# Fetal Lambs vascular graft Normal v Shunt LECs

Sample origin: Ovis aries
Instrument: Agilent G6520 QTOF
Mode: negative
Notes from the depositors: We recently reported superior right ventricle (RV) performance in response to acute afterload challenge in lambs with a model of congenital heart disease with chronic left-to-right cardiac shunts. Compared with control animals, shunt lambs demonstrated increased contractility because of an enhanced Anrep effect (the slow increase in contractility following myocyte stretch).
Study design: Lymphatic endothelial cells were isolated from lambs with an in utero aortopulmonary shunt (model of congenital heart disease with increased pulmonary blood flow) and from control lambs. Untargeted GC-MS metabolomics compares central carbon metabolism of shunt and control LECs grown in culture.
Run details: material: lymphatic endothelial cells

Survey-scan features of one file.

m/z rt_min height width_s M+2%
436.862 34.06 1.3e3 30 -
984.996 34.06 1.1e3 94 -
1016.988 34.06 1.1e3 94 -
209.004 34.06 9.5e2 97 -
396.217 34.06 8.6e2 40 -
352.851 34.08 9.9e2 28 -
269.245 34.08 8.1e2 10 -
203.019 34.09 1.3e3 13 -
319.230 34.09 1.3e3 110 -
445.198 34.09 1.1e3 8 -
286.913 34.09 1.1e3 54 -
172.830 34.09 9.6e2 57 -
544.961 34.09 9.2e2 6 -
429.246 34.09 8.9e2 17 -
160.915 34.09 8.7e2 18 -
194.984 34.09 8.4e2 11 -
256.898 34.11 1.1e3 22 -
474.848 34.11 9.7e2 31 -
422.855 34.11 9.0e2 6 -
284.267 34.13 1.6e3 32 -
252.903 34.13 1.1e3 41 -
867.004 34.13 1.1e3 15 -
484.930 34.13 9.2e2 7 -
130.992 34.13 8.7e2 50 -
208.070 34.14 1.6e3 138 -
365.016 34.14 8.2e2 25 -
330.984 34.14 8.1e2 13 -
807.983 34.16 1.1e3 10 -
196.878 34.18 1.2e3 28 -
182.964 34.18 1.2e3 53 -
202.987 34.19 1.2e3 12 -
285.102 34.19 1.1e3 11 -
468.898 34.19 9.5e2 20 -
230.987 34.19 8.6e2 28 -
243.968 34.21 1.6e3 59 -
201.111 34.21 1.2e3 6 -
1016.987 34.23 1.1e3 25 -
297.150 34.23 9.3e2 33 -
187.010 34.23 9.3e2 8 -
410.855 34.24 1.5e3 24 -
